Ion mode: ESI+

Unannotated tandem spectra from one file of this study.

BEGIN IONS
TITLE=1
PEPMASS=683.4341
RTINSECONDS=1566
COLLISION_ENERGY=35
557.2659 100
597.2416 88
597.2903 87
611.3422 50
614.8776 40
END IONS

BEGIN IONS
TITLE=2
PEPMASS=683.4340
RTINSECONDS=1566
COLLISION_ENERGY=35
597.2707 94
597.3654 100
END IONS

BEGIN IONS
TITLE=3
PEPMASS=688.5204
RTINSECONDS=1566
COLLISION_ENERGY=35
321.2400 6
459.2797 4
461.3595 14
467.4093 6
489.3910 25
503.3058 100
504.3093 55
505.3109 5
671.4906 8
672.4967 6
END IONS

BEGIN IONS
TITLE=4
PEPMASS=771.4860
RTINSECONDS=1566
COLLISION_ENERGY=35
685.3131 100
END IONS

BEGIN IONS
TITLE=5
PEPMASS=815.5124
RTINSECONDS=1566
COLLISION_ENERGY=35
746.8351 100
END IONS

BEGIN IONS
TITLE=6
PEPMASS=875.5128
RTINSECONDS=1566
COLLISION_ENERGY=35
283.2632 2
311.2944 7
312.2979 2
355.0701 1
417.3728 1
575.5000 1
576.5059 1
705.4785 1
749.5031 4
755.4818 1
774.4321 2
789.4006 2
815.5123 3
815.5918 1
816.5164 1
817.5180 1
857.6198 1
858.6230 1
875.5159 100
END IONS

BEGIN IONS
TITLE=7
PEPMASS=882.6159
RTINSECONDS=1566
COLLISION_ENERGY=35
283.0195 11
291.2322 36
305.9803 19
317.2480 7
333.2043 20
335.2587 14
397.2439 6
504.3447 18
505.3492 8
506.3593 16
577.5157 6
583.4699 12
599.4283 11
599.5045 26
600.4310 7
600.5040 17
602.4851 6
621.4865 12
622.4894 22
623.5023 20
625.4440 23
626.4488 9
627.4574 19
628.4632 6
653.4769 16
654.4796 9
711.4164 11
793.5321 6
794.5366 6
813.6118 7
815.5128 42
823.6685 21
824.6729 14
837.5569 100
838.5610 30
882.6037 51
END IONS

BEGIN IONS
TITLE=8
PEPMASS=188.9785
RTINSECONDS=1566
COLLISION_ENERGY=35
101.9667 5
102.9645 4
103.9642 24
106.9068 7
121.9754 14
142.9946 9
143.9841 18
143.9978 17
144.9922 100
145.9579 8
146.9509 11
146.9611 10
147.0285 5
147.9556 73
149.0485 9
165.0403 4
165.9669 21
170.0857 6
END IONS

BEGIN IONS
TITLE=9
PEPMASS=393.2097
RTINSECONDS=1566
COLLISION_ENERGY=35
184.0733 8
195.1225 2
218.0422 1
257.9807 2
261.1323 2
264.2684 3
268.1543 1
281.1725 4
294.3155 7
295.3187 1
305.1583 1
324.7869 1
325.9683 1
337.0237 3
348.7846 1
349.1834 5
352.1940 3
370.2036 1
370.7947 2
372.2164 11
375.1810 1
377.2901 1
377.3262 8
384.2353 2
384.3254 1
393.2094 100
END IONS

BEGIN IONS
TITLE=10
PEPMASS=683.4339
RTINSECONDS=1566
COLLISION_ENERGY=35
243.1263 15
271.1590 15
287.1546 17
331.1578 13
331.1829 24
359.0402 16
419.2041 29
419.2405 48
429.0672 22
429.1045 37
435.1981 13
435.2360 20
463.2698 17
557.2624 33
557.3173 49
597.2898 100
597.3515 23
611.3048 12
611.3686 20
END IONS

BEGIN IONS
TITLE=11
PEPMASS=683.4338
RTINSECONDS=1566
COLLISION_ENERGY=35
243.1261 12
271.1588 13
287.1545 14
331.1577 11
331.1829 21
359.0401 14
419.2043 24
419.2405 40
429.0671 21
429.1044 34
435.1980 10
435.2359 17
463.2275 9
463.2695 15
557.2622 28
557.3171 42
597.2896 100
597.3516 23
611.3051 10
611.3684 16
END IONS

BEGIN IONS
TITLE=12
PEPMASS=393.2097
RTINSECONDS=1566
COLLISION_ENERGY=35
130.8461 5
172.9428 8
178.2298 89
240.8029 5
250.1554 9
259.7330 7
273.9367 8
280.3285 8
296.9710 7
315.6968 7
325.0639 38
332.0834 7
342.1413 7
349.1143 44
349.1938 65
351.3367 8
358.1735 8
375.1626 61
375.1929 100
376.1651 8
377.3072 9
377.3371 10
379.4309 10
384.2468 9
END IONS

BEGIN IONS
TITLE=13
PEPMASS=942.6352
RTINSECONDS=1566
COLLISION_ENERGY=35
291.2318 7
309.1899 2
335.2577 4
353.2157 2
397.2419 2
441.2677 2
463.2501 2
485.2940 2
551.3031 3
855.5437 2
925.6090 41
926.6124 15
942.6489 100
END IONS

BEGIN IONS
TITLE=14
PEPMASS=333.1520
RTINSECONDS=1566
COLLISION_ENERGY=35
240.2686 4
280.8611 22
286.8842 7
287.1466 40
288.1499 5
291.8893 15
306.8407 8
309.8999 100
310.8992 10
324.8509 5
END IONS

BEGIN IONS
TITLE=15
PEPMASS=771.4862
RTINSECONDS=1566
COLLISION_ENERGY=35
771.4128 100
771.4183 26
END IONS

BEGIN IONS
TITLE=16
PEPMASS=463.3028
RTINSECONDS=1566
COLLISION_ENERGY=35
127.0379 7
155.0702 10
171.0656 8
171.1410 16
199.0865 30
199.0982 76
215.0806 20
215.0938 45
243.1105 12
243.1262 26
337.1301 11
337.1467 53
337.1934 4
338.1501 19
338.1764 34
377.1755 59
377.2065 100
378.1805 5
378.2119 14
391.2227 12
419.2402 10
END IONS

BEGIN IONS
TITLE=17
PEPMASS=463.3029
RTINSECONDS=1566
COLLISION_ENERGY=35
171.1410 5
199.0865 13
199.0983 32
215.0806 8
215.0939 19
243.1104 5
243.1264 12
337.1468 100
338.1500 6
338.1763 11
377.1754 28
377.2065 6
378.2126 6
391.2230 5
419.2405 5
END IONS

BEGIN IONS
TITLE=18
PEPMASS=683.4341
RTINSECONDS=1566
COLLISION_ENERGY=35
597.2776 12
597.3434 100
END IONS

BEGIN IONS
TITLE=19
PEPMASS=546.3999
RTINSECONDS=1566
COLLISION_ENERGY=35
529.2818 100
530.2432 18
END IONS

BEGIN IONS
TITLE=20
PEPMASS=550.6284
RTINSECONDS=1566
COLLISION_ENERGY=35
298.3555 100
END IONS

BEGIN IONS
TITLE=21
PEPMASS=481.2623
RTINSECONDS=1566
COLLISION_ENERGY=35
227.2008 4
239.1490 7
283.1752 16
332.8197 3
408.7509 8
409.2524 6
409.7542 3
412.8519 3
435.3678 10
436.3712 4
437.1966 4
462.2921 2
465.3417 8
465.3787 8
471.8216 26
472.3232 15
472.8245 3
481.2615 100
END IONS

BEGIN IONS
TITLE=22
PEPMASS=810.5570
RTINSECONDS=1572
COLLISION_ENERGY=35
291.2193 9
291.2400 17
335.2428 4
335.2685 8
667.3498 5
667.4219 7
749.4569 4
749.5429 6
793.4781 4
793.5732 100
793.6449 6
794.4825 15
794.5762 20
END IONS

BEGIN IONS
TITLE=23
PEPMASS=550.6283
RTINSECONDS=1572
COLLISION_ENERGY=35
550.5964 100
END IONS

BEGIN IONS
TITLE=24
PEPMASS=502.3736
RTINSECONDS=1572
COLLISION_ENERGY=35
359.1630 7
485.2520 100
486.2056 18
END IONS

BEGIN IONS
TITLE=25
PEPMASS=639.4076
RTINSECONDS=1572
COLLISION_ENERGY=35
375.1832 8
375.2108 7
419.2043 12
513.1840 11
513.2579 9
553.2178 100
554.1467 7
END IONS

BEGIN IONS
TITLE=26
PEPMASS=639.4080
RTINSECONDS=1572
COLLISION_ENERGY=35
391.0959 10
513.1966 12
513.2803 10
553.2363 100
END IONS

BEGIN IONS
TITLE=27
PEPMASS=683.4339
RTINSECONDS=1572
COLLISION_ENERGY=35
340.9467 24
419.1586 59
429.0602 100
597.3040 53
597.3163 48
END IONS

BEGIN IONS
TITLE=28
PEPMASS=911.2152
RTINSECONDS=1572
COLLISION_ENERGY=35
283.0187 22
333.2034 5
335.2193 6
357.0674 9
359.0284 6
361.0256 9
429.0883 5
430.0894 7
431.0868 13
432.0861 9
433.0845 6
507.2773 6
627.4602 8
628.4620 13
628.5373 9
629.4743 11
629.5439 6
649.5159 20
650.5193 100
651.5252 33
653.4751 9
654.4782 23
655.4896 19
771.4858 10
791.5605 6
823.6408 11
825.5303 7
853.5931 5
893.7191 20
END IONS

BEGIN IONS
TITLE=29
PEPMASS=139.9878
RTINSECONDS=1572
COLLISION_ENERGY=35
96.0883 28
96.1172 28
99.8932 6
112.0472 5
112.1410 5
116.9387 12
121.0647 21
122.0102 100
END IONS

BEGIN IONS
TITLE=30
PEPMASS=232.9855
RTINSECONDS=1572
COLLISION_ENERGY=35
152.0706 8
153.0287 100
154.0320 5
164.9205 8
174.1277 5
189.0433 5
191.0212 4
191.9954 5
203.0114 10
205.0270 5
209.0116 12
209.9783 42
215.0892 24
219.9740 5
227.0222 5
END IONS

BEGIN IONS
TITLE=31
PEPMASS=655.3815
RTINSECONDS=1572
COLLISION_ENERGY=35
311.3023 8
345.1568 4
529.3455 8
529.3952 84
569.2407 58
569.2966 100
END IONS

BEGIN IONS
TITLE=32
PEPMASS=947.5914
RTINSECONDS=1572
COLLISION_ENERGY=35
595.3299 1
683.3818 1
861.4808 4
947.5904 100
END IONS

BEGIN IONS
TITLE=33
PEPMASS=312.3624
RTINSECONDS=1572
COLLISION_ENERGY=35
312.2968 100
END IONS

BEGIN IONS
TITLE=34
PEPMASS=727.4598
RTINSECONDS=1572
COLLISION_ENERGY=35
727.4434 100
END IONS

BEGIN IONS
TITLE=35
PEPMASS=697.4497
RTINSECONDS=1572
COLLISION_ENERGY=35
243.1202 1
271.1516 1
283.2632 1
287.1465 1
311.2945 1
315.1779 1
331.1726 2
375.1989 1
391.1936 1
419.2250 3
435.2200 1
463.2511 1
557.2930 3
577.3707 2
597.3242 9
609.3600 1
611.3432 1
639.4089 1
653.3852 1
697.4503 100
END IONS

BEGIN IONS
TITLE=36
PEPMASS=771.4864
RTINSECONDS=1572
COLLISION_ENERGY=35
287.1466 5
331.1726 6
419.2248 8
420.2285 7
480.2498 4
507.2770 12
508.2804 17
523.2717 5
524.2747 7
552.3083 7
617.4258 5
645.3451 4
646.3493 14
685.3769 17
686.3799 100
687.3836 21
700.3949 11
END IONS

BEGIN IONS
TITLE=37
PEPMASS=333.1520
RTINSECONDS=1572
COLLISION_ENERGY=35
240.2686 5
244.8399 6
250.8631 8
262.8505 12
268.8736 6
280.8611 9
287.1465 44
288.1500 5
291.8894 100
292.8885 10
306.8404 11
309.8999 47
310.8989 5
END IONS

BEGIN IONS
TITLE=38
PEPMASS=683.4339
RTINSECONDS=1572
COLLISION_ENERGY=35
597.2564 100
597.3123 83
END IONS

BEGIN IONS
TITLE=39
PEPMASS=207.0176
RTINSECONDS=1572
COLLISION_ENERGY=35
115.9666 17
124.9620 4
156.9947 22
166.9987 4
183.9961 90
184.0068 100
END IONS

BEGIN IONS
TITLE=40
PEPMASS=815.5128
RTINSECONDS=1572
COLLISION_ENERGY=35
815.4618 100
END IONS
